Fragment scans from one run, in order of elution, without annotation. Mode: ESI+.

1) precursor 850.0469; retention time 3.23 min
```
[850.0476,17.37]
[810.0220,5.34]
[809.0139,15.30]
[808.0000,100.00]
[694.0019,4.62]
[675.9878,9.24]
[320.9173,4.70]
[246.9202,4.86]
[245.9393,15.77]
[227.9268,4.38]
[212.9195,4.38]
[181.1422,4.06]
```

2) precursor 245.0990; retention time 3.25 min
```
[245.1023,100.00]
[226.2210,16.80]
[205.1419,16.80]
[120.0812,15.62]
[117.9545,6.64]
```

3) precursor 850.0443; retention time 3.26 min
```
[809.0026,15.97]
[808.0043,100.00]
[807.9095,5.61]
[694.0025,7.34]
[675.9698,20.50]
[563.9696,13.70]
[395.7290,5.93]
[299.9281,6.26]
[254.9686,7.66]
[247.9299,6.04]
[245.9362,9.81]
[244.9262,5.93]
[241.9470,7.12]
[175.9849,5.39]
```

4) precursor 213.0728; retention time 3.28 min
```
[213.0739,100.00]
[196.1212,29.42]
[195.1256,60.50]
[189.9590,38.65]
[153.0065,19.32]
[149.9386,27.73]
[144.9950,28.56]
[105.0565,27.73]
[89.0584,24.37]
[84.9588,32.76]
```

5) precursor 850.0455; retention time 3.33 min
```
[850.0545,10.80]
[808.9855,21.83]
[807.9987,100.00]
[675.9777,13.34]
[655.9873,6.29]
[567.0004,4.19]
[543.9565,11.13]
[436.9552,5.29]
[385.7496,4.30]
[299.9270,13.34]
[246.9214,16.98]
[245.9397,11.36]
[227.9240,7.50]
[167.9382,4.19]
```

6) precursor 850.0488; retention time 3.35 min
```
[850.0457,16.21]
[808.9946,16.28]
[807.9962,100.00]
[655.9755,5.37]
[543.9727,5.54]
[501.0138,5.29]
[360.9433,4.70]
[246.9214,7.31]
[245.9388,8.48]
[243.9413,5.71]
[236.9631,5.62]
[182.9652,4.11]
[175.1178,4.79]
```

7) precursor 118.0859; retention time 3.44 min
```
[118.0865,100.00]
[112.9554,3.27]
```

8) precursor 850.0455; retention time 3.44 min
```
[850.0420,16.50]
[809.0176,16.06]
[808.0034,100.00]
[675.9774,10.16]
[563.9569,5.90]
[543.9557,6.01]
[431.9542,6.45]
[359.9388,5.36]
[267.9138,5.47]
[247.9294,7.65]
[245.9378,8.85]
[243.9409,7.10]
[182.9741,5.25]
[167.9433,5.25]
```

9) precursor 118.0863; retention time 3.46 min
```
[118.0833,100.00]
[94.9440,4.66]
[90.9054,11.18]
```

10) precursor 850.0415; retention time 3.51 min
```
[850.0452,12.57]
[809.0017,16.81]
[807.9998,100.00]
[675.9846,20.91]
[564.9603,5.76]
[543.9550,12.22]
[523.9544,5.52]
[471.9627,6.11]
[360.9350,5.76]
[319.9282,5.99]
[299.9581,5.52]
[245.9368,14.22]
[243.9363,9.52]
[227.9261,6.82]
```

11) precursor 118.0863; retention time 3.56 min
```
[118.0875,100.00]
[104.9394,9.54]
```

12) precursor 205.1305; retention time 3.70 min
```
[205.1330,100.00]
[196.1282,14.53]
[181.9331,8.23]
[178.1228,26.39]
[160.1140,11.14]
[128.0624,6.54]
[97.9632,7.51]
[87.0454,7.75]
[74.9336,6.78]
```

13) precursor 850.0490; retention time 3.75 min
```
[850.0486,9.21]
[808.9973,16.75]
[808.0044,100.00]
[675.9663,12.93]
[603.2720,4.37]
[471.9499,6.70]
[451.9531,6.23]
[319.9291,6.51]
[299.9267,7.44]
[248.9168,4.46]
[247.9288,5.77]
[246.9165,8.09]
[210.9199,5.49]
[175.9828,5.02]
```

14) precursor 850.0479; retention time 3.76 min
```
[809.0022,12.39]
[807.9970,100.00]
[675.9827,10.77]
[583.9673,7.52]
[563.9592,4.10]
[359.9473,4.79]
[266.9341,4.36]
[245.9339,9.06]
[212.9228,4.02]
[182.9665,5.04]
[175.9882,5.73]
[164.9585,6.75]
```

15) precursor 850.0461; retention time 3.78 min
```
[850.0419,13.81]
[809.0098,14.66]
[808.0015,100.00]
[675.9827,12.72]
[640.3704,4.14]
[359.9434,5.77]
[319.9264,4.52]
[245.9360,14.04]
[227.9259,5.30]
```

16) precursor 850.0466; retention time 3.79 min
```
[850.0545,9.09]
[808.9987,14.97]
[807.9985,100.00]
[675.9916,8.52]
[601.8744,5.78]
[563.9592,7.29]
[439.9993,6.25]
[319.9372,5.68]
[266.9267,9.94]
[263.9499,5.02]
[248.9130,6.92]
[246.9231,5.87]
[245.9404,10.42]
[180.9726,5.30]
```

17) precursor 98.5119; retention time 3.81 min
```
[97.0068,5.15]
[96.0104,17.60]
[88.0039,16.74]
[87.0039,100.00]
```

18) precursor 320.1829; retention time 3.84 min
```
[320.1826,100.00]
[305.2086,8.10]
[303.2280,5.26]
[298.8896,6.48]
[275.0804,4.05]
[260.1583,26.71]
[256.2694,4.45]
[254.8618,3.44]
[250.8474,6.07]
[199.1743,7.29]
[135.1152,8.70]
[120.0811,6.68]
[100.0459,6.27]
```

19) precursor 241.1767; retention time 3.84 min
```
[241.1766,100.00]
[223.1151,18.35]
[211.8955,23.85]
[211.8359,18.35]
[149.0934,40.36]
[149.0496,10.09]
[144.9808,31.20]
[125.0269,25.68]
```

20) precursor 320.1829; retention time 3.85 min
```
[320.1849,100.00]
[298.8922,10.96]
[257.2259,4.90]
[251.1216,7.92]
[223.1443,11.19]
[200.1215,4.43]
[183.0229,6.06]
[150.0923,4.20]
[133.0846,6.99]
[83.0828,8.39]
```

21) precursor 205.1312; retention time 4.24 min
```
[205.1283,100.00]
[190.0920,10.21]
[179.1216,9.62]
[178.1207,33.23]
[162.9068,6.41]
[143.0575,3.21]
[106.0382,11.66]
```

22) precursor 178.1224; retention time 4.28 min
```
[178.1239,100.00]
[173.9402,12.02]
[132.9911,22.12]
[120.0504,7.69]
[119.0519,45.68]
[89.0611,20.68]
```

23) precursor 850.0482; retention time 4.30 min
```
[850.0558,12.82]
[809.0093,17.08]
[807.9969,100.00]
[693.9985,12.10]
[675.9855,28.64]
[655.9767,9.43]
[563.9587,14.42]
[543.9617,7.12]
[515.9664,6.94]
[451.9503,18.15]
[370.9829,7.12]
[359.9384,7.65]
[315.9467,7.65]
[246.9241,15.31]
```

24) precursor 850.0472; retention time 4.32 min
```
[850.0505,12.04]
[809.0048,22.75]
[807.9987,100.00]
[695.9895,9.00]
[675.9888,19.31]
[583.9826,7.93]
[563.9581,6.62]
[344.9038,6.09]
[327.9746,5.55]
[255.9836,5.69]
[246.9337,7.93]
[245.9404,10.58]
[228.9100,5.69]
[183.9541,5.29]
```

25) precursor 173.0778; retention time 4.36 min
```
[173.0778,100.00]
[155.9736,8.71]
[130.9519,7.42]
[127.0761,10.64]
[122.0225,10.97]
[92.9071,13.22]
[90.9026,4.52]
```

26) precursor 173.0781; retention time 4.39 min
```
[173.0781,100.00]
[108.9106,6.26]
[90.9306,10.12]
```

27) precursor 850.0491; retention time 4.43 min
```
[850.0440,11.09]
[809.0011,21.56]
[807.9967,100.00]
[675.9754,7.35]
[655.9643,5.55]
[615.0032,4.16]
[564.9564,4.23]
[245.9415,6.17]
```

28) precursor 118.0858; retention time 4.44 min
```
[118.0864,100.00]
[112.9514,6.68]
```

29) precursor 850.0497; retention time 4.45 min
```
[850.0397,10.30]
[809.0115,12.73]
[808.0015,100.00]
[676.9830,4.95]
[675.9756,10.78]
[543.9496,5.03]
[411.9436,4.14]
[319.9325,6.08]
[246.9201,11.11]
[245.9370,14.76]
[210.9225,6.32]
[185.9543,4.30]
[182.9690,4.14]
```

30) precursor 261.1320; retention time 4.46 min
```
[261.1302,100.00]
[259.1109,15.86]
[240.9476,4.59]
[240.9257,4.32]
[236.8931,3.15]
[233.9003,3.41]
[219.8720,3.28]
[199.1647,5.64]
[190.8678,5.24]
[159.9704,4.59]
[133.0898,5.51]
[123.0443,3.67]
[121.9822,4.46]
[120.0460,5.77]
```

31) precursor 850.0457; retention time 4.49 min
```
[850.0546,12.78]
[810.0239,4.66]
[809.0090,19.93]
[808.0014,100.00]
[675.9755,10.37]
[543.9636,5.06]
[319.9294,4.34]
[248.9097,4.50]
[245.9364,8.28]
[185.9431,4.58]
[173.9920,6.19]
```

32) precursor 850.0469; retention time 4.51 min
```
[850.0552,10.41]
[808.9937,12.73]
[807.9976,100.00]
[807.8638,5.48]
[675.9904,12.92]
[543.9451,8.09]
[456.9597,4.18]
[418.9557,4.46]
[359.9467,4.37]
[318.9910,4.09]
[248.9143,6.79]
[246.9215,6.97]
[245.9355,10.88]
[212.9159,5.11]
```

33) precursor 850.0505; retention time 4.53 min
```
[850.0580,10.96]
[809.0043,17.49]
[808.4462,4.27]
[808.0003,100.00]
[675.9872,11.05]
[655.9768,7.70]
[543.9551,4.77]
[431.9432,6.19]
[245.9371,10.38]
[235.9870,4.35]
```

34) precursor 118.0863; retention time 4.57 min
```
[118.0866,100.00]
[112.9572,10.03]
```

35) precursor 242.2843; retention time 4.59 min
```
[242.2814,100.00]
[236.8596,5.69]
[224.1176,8.89]
[205.1963,8.43]
[113.1328,8.65]
[93.0716,7.06]
```

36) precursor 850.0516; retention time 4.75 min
```
[850.0443,9.48]
[809.0137,10.84]
[808.0015,100.00]
[675.9779,13.81]
[563.9823,6.60]
[319.9308,5.08]
[254.9729,5.93]
[246.9218,7.45]
[245.9435,9.48]
[232.9273,6.18]
[227.9255,5.25]
[225.9286,5.76]
[212.9180,5.76]
[175.9873,5.17]
```

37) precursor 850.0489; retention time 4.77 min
```
[850.0560,10.15]
[809.0073,14.12]
[808.0030,100.00]
[695.9847,5.78]
[675.9854,11.40]
[411.9465,4.84]
[337.9465,4.61]
[299.9294,4.29]
[247.9275,5.00]
[246.9182,4.92]
[245.9391,14.76]
[234.9599,4.06]
[232.9683,4.21]
[228.9014,4.14]
```

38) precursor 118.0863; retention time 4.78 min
```
[118.0865,100.00]
[116.5240,8.33]
```

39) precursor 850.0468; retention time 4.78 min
```
[850.0443,14.67]
[809.0017,16.16]
[808.0007,100.00]
[675.9761,6.78]
[432.9249,4.34]
[359.9453,6.39]
[248.9188,5.28]
[247.9287,5.13]
[245.9359,7.89]
[212.9140,4.10]
[185.9490,8.36]
```

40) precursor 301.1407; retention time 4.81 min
```
[301.1375,100.00]
[299.1762,5.53]
[299.1124,5.76]
[284.1327,5.76]
[283.2874,5.99]
[258.0876,5.30]
[235.9044,5.30]
[231.2496,5.30]
[221.1318,5.30]
[177.0205,7.84]
[164.9210,5.99]
[135.0694,8.29]
[98.1043,5.30]
[95.0872,11.98]
```

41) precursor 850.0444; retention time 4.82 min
```
[850.0522,26.20]
[808.9999,28.32]
[808.0021,100.00]
[675.9852,23.68]
[563.9669,11.40]
[288.0113,8.90]
[266.9290,6.52]
[250.9106,12.03]
[247.9365,10.15]
[246.9181,10.65]
[245.9400,11.40]
[244.9316,6.64]
[236.9582,8.27]
[133.9828,7.27]
```

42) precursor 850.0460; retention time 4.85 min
```
[850.0345,9.19]
[810.0105,5.30]
[809.0103,18.26]
[808.0029,100.00]
[675.9854,14.49]
[655.9871,6.24]
[563.9592,10.13]
[482.9741,5.54]
[451.9522,8.36]
[317.9352,5.89]
[245.9314,11.66]
[234.9695,5.18]
[212.9193,5.77]
[182.9685,6.12]
```

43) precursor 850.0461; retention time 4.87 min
```
[810.0123,7.15]
[809.0055,14.53]
[807.9999,100.00]
[693.9807,8.15]
[675.9860,7.71]
[543.9608,7.49]
[411.9373,7.04]
[324.9409,7.04]
[319.9271,5.81]
[299.9211,7.26]
[252.9576,5.36]
[248.9161,6.59]
[245.9401,25.81]
[234.9585,8.72]
```

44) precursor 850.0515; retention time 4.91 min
```
[850.0400,11.90]
[809.0120,16.80]
[807.9966,100.00]
[675.9803,11.40]
[655.9723,8.52]
[563.9799,5.64]
[320.9178,5.39]
[319.9325,8.40]
[299.9245,8.40]
[245.9357,18.80]
[244.9232,10.53]
[229.0276,5.64]
[227.9285,11.78]
[180.9804,5.26]
```

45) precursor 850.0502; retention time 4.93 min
```
[850.0397,13.21]
[809.0063,14.39]
[808.0004,100.00]
[675.9948,6.92]
[635.9642,4.09]
[563.9759,7.39]
[246.9228,5.19]
[245.9335,6.60]
[164.9611,4.48]
```

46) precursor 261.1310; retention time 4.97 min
```
[261.1301,100.00]
[254.9114,2.73]
[246.9140,4.66]
[216.1783,2.84]
[207.8758,3.18]
[157.1062,2.61]
[126.0924,4.09]
[121.9632,3.18]
```

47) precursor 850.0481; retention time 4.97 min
```
[850.0370,13.39]
[809.9877,8.69]
[808.9938,23.22]
[807.9991,100.00]
[693.9982,13.54]
[676.9854,8.12]
[675.9821,36.33]
[543.9566,9.97]
[319.9336,8.69]
[248.9167,7.84]
[247.9312,7.12]
[245.9355,15.67]
[236.9607,10.11]
[234.9610,7.69]
```

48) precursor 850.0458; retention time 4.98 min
```
[850.0432,12.40]
[808.9981,21.02]
[808.0033,100.00]
[675.9705,6.98]
[655.9630,7.23]
[583.9645,5.51]
[451.9547,4.39]
[431.9507,6.20]
[319.9334,4.31]
[247.9337,4.74]
[245.9309,5.00]
[182.9698,5.43]
```

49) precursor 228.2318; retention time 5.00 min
```
[228.2316,100.00]
[110.0702,11.45]
```

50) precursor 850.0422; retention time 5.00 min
```
[808.9999,18.36]
[807.9980,100.00]
[807.8495,4.64]
[675.9709,12.72]
[460.9783,7.06]
[451.9569,5.04]
[319.9332,6.36]
[269.9215,4.54]
[266.9254,6.76]
[257.9510,4.64]
[248.9076,4.74]
[247.9417,6.05]
[245.9350,19.58]
[185.9489,5.04]
```

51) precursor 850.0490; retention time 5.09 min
```
[810.0098,6.22]
[809.0134,23.93]
[807.9998,100.00]
[675.9868,15.78]
[319.9370,7.29]
[272.9956,5.86]
[264.9374,5.26]
[246.9198,6.70]
[245.9403,31.81]
[234.9685,6.82]
[228.9120,13.28]
[227.9270,6.94]
[175.9918,7.18]
[168.9614,5.86]
```

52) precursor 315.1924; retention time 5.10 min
```
[315.1948,100.00]
[313.2479,7.52]
[269.8257,4.51]
[198.1179,7.52]
[185.1324,3.51]
[165.1307,13.54]
```

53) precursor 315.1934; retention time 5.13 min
```
[315.1935,100.00]
[313.2302,8.36]
[313.1630,3.73]
[297.2425,11.49]
[281.2455,2.39]
[271.1013,2.09]
[270.8283,2.39]
[268.0887,4.63]
[256.2555,3.43]
[140.9621,3.28]
[120.0914,5.97]
```

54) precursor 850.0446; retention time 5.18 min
```
[850.0461,13.54]
[809.9870,7.31]
[809.0040,26.76]
[808.0009,100.00]
[675.9785,24.45]
[655.9653,5.02]
[552.0437,5.35]
[337.9495,6.55]
[254.9714,5.46]
[248.9180,8.18]
[245.9374,22.27]
[236.9551,6.99]
[183.9511,9.06]
[154.9948,7.10]
```

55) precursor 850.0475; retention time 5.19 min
```
[850.0585,19.59]
[810.0310,4.97]
[809.0025,12.79]
[808.0032,100.00]
[675.9780,4.53]
[248.9121,4.39]
[246.9216,6.95]
[245.9345,7.09]
[243.9427,5.70]
[227.9275,4.09]
[175.9885,5.92]
```

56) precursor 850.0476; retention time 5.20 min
```
[850.0443,12.02]
[808.9988,21.89]
[808.1439,5.39]
[807.9977,100.00]
[675.9810,10.53]
[655.9610,7.05]
[319.9322,4.39]
[248.9197,5.47]
[246.9254,4.56]
[245.9409,10.86]
[243.9406,4.39]
[196.9521,4.06]
[175.9876,5.47]
```

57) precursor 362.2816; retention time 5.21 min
```
[362.2803,38.96]
[344.2586,14.28]
[326.2994,16.37]
[319.2187,8.31]
[309.3030,17.41]
[308.2964,100.00]
[273.0952,10.39]
[235.0198,7.53]
[228.1590,10.13]
[170.1595,7.01]
[156.1381,9.87]
[149.0216,11.17]
[129.0691,18.70]
[128.1085,7.79]
```

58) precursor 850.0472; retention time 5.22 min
```
[850.0377,13.33]
[808.9915,20.47]
[807.9987,100.00]
[765.9447,4.98]
[693.9855,6.07]
[675.9694,6.18]
[563.9727,11.27]
[543.9581,7.37]
[359.9469,6.07]
[245.9383,12.35]
[228.9067,5.20]
[175.9870,7.04]
[175.1342,4.88]
[124.1133,5.09]
```

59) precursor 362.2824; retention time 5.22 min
```
[362.2811,15.84]
[350.2439,9.33]
[344.2752,25.63]
[327.3051,20.28]
[326.3107,20.75]
[310.3061,7.46]
[309.2836,7.23]
[308.2968,100.00]
[307.0586,7.46]
[273.1166,7.92]
[149.0234,12.12]
[140.1067,7.92]
[135.1149,7.69]
[95.0865,10.25]
```

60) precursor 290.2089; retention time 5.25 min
```
[290.2057,100.00]
[271.2078,9.16]
[257.0509,3.56]
[241.0605,7.38]
[227.1964,15.27]
[227.1730,6.62]
[189.0854,7.38]
[120.0829,4.32]
[113.1308,7.12]
[99.0439,6.87]
[93.0681,9.67]
[89.0585,10.18]
[85.0990,18.58]
```

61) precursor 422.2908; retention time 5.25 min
```
[422.2857,100.00]
[362.2730,9.12]
[311.1857,11.68]
[298.0452,11.68]
[251.1456,9.12]
[250.1416,15.67]
[206.0826,7.41]
[205.9356,9.12]
[184.0694,9.69]
[156.0405,9.69]
[136.0738,13.11]
[135.1127,9.69]
[87.0432,10.54]
[81.0675,12.54]
```

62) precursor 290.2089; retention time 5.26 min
```
[290.2112,100.00]
[266.9013,8.87]
[263.8289,9.59]
[227.2011,30.22]
[182.9216,6.48]
[173.1001,8.87]
[147.0915,6.71]
[85.1026,5.28]
```

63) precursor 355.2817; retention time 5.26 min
```
[355.2779,100.00]
[353.2260,18.18]
[353.1920,14.36]
[331.3166,7.65]
[321.8259,8.61]
[319.2420,6.46]
[200.1246,6.70]
[183.1015,7.42]
[154.1241,5.74]
[133.0817,5.26]
[129.1000,11.00]
[121.0839,5.98]
[90.0930,11.00]
[75.0272,7.42]
```

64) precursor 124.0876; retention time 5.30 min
```
[124.0867,100.00]
[124.0391,12.73]
[123.0912,12.73]
[123.0793,13.49]
```

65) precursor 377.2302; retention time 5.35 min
```
[377.2330,100.00]
[375.2570,11.25]
[330.8875,4.76]
[195.1219,8.66]
[189.0902,6.06]
[183.2203,7.36]
[180.0902,3.46]
[157.0655,5.41]
[144.0838,5.63]
[143.0853,23.80]
[141.0680,7.14]
[135.1187,7.14]
[90.0622,6.49]
```

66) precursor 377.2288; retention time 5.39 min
```
[377.2287,100.00]
[344.7744,8.51]
[332.8253,8.51]
[305.1483,5.85]
[302.2182,7.98]
[301.2245,8.51]
[294.8439,9.84]
[227.1961,7.18]
[217.1202,9.05]
[190.0970,10.11]
[189.0864,14.10]
[143.0850,46.80]
[128.0656,7.71]
[85.0302,9.05]
```

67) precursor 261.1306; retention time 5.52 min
```
[261.1304,100.00]
[259.1335,3.23]
[245.2200,3.71]
[226.8862,2.03]
[221.0453,2.75]
[208.8839,3.23]
[136.9739,2.87]
[117.9804,3.83]
[91.0378,4.07]
```

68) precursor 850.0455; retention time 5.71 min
```
[809.0016,20.32]
[808.0035,100.00]
[693.9957,9.41]
[675.9841,17.43]
[543.9625,5.24]
[523.9427,4.49]
[266.9251,8.13]
[247.9356,5.13]
[246.9203,11.77]
[245.9379,15.83]
[243.9437,7.38]
[182.9726,4.92]
[177.9843,6.20]
[153.9888,5.24]
```

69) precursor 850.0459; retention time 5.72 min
```
[850.0471,9.17]
[809.0084,26.61]
[807.9997,100.00]
[675.9787,18.12]
[452.9452,6.49]
[436.9434,7.50]
[411.9467,7.16]
[357.9574,7.72]
[248.9131,8.28]
[245.9375,15.88]
[227.9283,6.82]
[212.9157,7.60]
[183.9503,7.27]
[167.9444,7.72]
```

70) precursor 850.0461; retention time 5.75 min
```
[850.0477,17.86]
[810.0063,6.04]
[808.9838,8.97]
[807.9996,100.00]
[675.9732,15.00]
[655.9898,5.62]
[543.9653,8.13]
[451.9535,8.64]
[357.9504,5.20]
[247.9318,5.87]
[246.9179,8.13]
[245.9368,14.42]
[233.9767,5.45]
[227.9272,7.71]
```

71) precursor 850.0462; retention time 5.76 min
```
[810.0165,4.26]
[809.0071,16.69]
[807.9985,100.00]
[693.9858,6.83]
[675.9884,6.74]
[543.9615,7.10]
[299.9326,9.67]
[246.9203,5.68]
[245.9377,8.52]
[245.8886,4.53]
[236.9606,5.06]
[234.9623,5.15]
[232.9231,5.23]
```

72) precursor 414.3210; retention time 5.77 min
```
[412.3190,10.91]
[285.1909,30.00]
[284.1890,74.85]
[191.0833,10.91]
[190.0683,47.58]
[172.0588,100.00]
[154.0517,10.30]
[151.1482,13.02]
[126.0523,13.33]
[122.0715,9.09]
[114.1352,9.09]
[114.0619,10.61]
[102.0565,29.69]
[100.0433,14.55]
```

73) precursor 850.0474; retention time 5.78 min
```
[850.0485,8.37]
[809.0002,15.99]
[807.9990,100.00]
[695.9771,5.25]
[694.0015,5.25]
[675.9746,12.47]
[655.9702,7.71]
[563.9673,7.46]
[320.9203,5.17]
[247.9333,6.15]
[245.9387,18.21]
[227.9280,6.23]
[185.9503,4.92]
[175.9850,7.79]
```

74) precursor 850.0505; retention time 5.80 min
```
[850.0516,12.66]
[808.9915,17.29]
[808.0006,100.00]
[693.9919,4.80]
[675.9747,7.86]
[564.6387,4.38]
[299.9282,4.63]
[248.9173,5.38]
[246.9220,5.04]
[245.9459,6.45]
[244.9258,5.04]
```

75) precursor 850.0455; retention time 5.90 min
```
[850.0468,11.12]
[810.0068,8.51]
[809.0021,25.07]
[808.0014,100.00]
[675.9842,5.68]
[564.9625,4.60]
[543.9508,4.14]
[319.9263,4.14]
[247.9232,4.68]
[246.9221,18.18]
[245.9347,14.42]
[244.9407,5.29]
[243.9402,7.13]
[182.9668,4.60]
```

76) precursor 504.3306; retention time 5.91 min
```
[504.3310,100.00]
[502.3106,17.16]
[444.3060,5.21]
[335.9702,3.65]
[330.1676,3.56]
[259.0686,4.66]
[252.1265,3.84]
[242.2942,4.75]
[208.1334,4.02]
[190.1287,5.39]
[181.1200,3.65]
[165.0901,4.29]
[163.1077,3.74]
[132.0827,3.47]
```

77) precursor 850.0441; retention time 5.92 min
```
[850.0529,10.88]
[809.0057,13.20]
[807.9990,100.00]
[680.4329,9.01]
[679.4216,10.50]
[675.9730,10.41]
[451.9548,4.93]
[431.9494,5.76]
[320.9246,7.53]
[248.9154,5.39]
[246.9224,7.90]
[245.9391,10.69]
[212.9166,6.23]
[185.9487,5.20]
```

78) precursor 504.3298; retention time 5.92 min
```
[504.3277,100.00]
[502.3145,13.85]
[501.3814,5.28]
[445.3154,6.99]
[388.2020,4.49]
[236.1206,4.35]
[203.1073,3.96]
[190.1069,4.62]
[181.1115,6.46]
[171.0826,4.22]
[170.0105,4.62]
[163.1208,5.80]
[131.1097,6.46]
[123.9693,4.09]
```

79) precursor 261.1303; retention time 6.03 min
```
[261.1283,100.00]
[259.1678,10.81]
[259.1096,8.11]
[199.1661,3.51]
[162.9094,4.86]
```

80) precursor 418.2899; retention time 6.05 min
```
[418.2918,100.00]
[416.2779,18.04]
[236.2292,2.35]
[212.1666,3.71]
[184.8926,4.20]
```

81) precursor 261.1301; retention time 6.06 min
```
[261.1300,100.00]
[259.1222,10.85]
[231.8943,2.71]
[209.8833,4.13]
[171.1039,3.07]
[149.0804,4.95]
[121.1029,3.66]
[109.0774,5.78]
```

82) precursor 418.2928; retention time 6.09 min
```
[418.2888,100.00]
[416.2777,28.05]
[403.6594,2.60]
[326.1955,4.01]
[313.2706,5.61]
[310.2914,6.41]
[307.1967,13.43]
[304.1415,5.81]
[296.2038,3.01]
[221.0402,8.62]
```

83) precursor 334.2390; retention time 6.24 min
```
[334.2373,100.00]
[332.3292,13.79]
[227.2015,5.37]
[224.1272,8.24]
[223.1181,4.54]
[222.1133,12.96]
[206.0839,3.89]
[192.0717,7.87]
[190.0560,3.05]
[180.1005,8.24]
[171.1437,3.80]
[151.0609,3.05]
[136.1164,4.17]
[134.0996,3.43]
```

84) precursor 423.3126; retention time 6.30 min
```
[367.2469,13.01]
[311.1799,13.27]
[293.1683,22.19]
[255.1331,9.69]
[240.1158,9.95]
[238.1178,28.56]
[237.1099,100.00]
[235.0981,9.69]
[210.1130,12.50]
[209.1173,56.40]
[161.0548,9.19]
[153.0538,10.97]
[125.0576,12.76]
[111.0436,16.32]
```

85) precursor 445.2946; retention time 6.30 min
```
[445.2909,100.00]
[443.2696,9.00]
[426.0879,11.11]
[379.3851,7.93]
[340.2343,6.35]
[333.1667,10.31]
[249.1237,6.62]
[177.1658,6.88]
[162.9040,6.09]
[124.1133,4.50]
```

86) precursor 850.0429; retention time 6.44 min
```
[850.0441,10.59]
[810.0090,5.12]
[809.0032,18.55]
[808.0009,100.00]
[695.9934,5.47]
[675.9827,4.83]
[563.9636,6.90]
[523.9557,5.97]
[431.9441,7.39]
[315.9501,5.26]
[299.9279,5.47]
[246.9250,7.10]
[245.9388,12.59]
[125.9966,6.11]
```

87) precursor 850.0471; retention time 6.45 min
```
[850.0419,6.56]
[846.5298,5.62]
[810.0220,5.05]
[809.0010,10.22]
[807.9991,100.00]
[675.9756,7.38]
[543.9609,5.11]
[299.9287,7.45]
[266.9313,4.73]
[246.9220,4.79]
[245.9383,13.70]
[244.9267,4.67]
[228.9097,5.30]
[212.9121,9.02]
```

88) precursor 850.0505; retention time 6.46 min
```
[850.0440,13.56]
[810.0083,8.22]
[809.0057,24.10]
[807.9977,100.00]
[675.9679,4.13]
[563.9598,4.97]
[245.9433,5.15]
```

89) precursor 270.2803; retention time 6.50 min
```
[270.2766,100.00]
[121.0678,13.53]
[99.0459,13.53]
```

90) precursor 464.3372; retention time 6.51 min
```
[464.3379,100.00]
[353.2092,5.55]
[306.2090,21.08]
[278.1414,5.39]
[251.1471,14.10]
[250.1427,23.77]
[223.0686,5.70]
[214.0878,6.18]
[213.1099,5.86]
[209.1101,5.70]
[191.1082,5.70]
[190.1216,18.23]
[164.0916,6.02]
[149.0954,7.76]
```

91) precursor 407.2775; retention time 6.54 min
```
[407.2757,100.00]
[405.1714,2.04]
[371.3812,2.59]
[296.2462,1.30]
[296.1553,1.85]
[295.7620,1.02]
[295.3191,1.39]
[295.1573,10.73]
[288.2574,1.20]
[267.2112,2.50]
[250.1819,3.33]
[242.2878,2.31]
[241.8853,3.05]
[183.0235,1.94]
```

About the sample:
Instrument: maXis
Run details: run type: blank
Data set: AMG 500 09202016
Keywords: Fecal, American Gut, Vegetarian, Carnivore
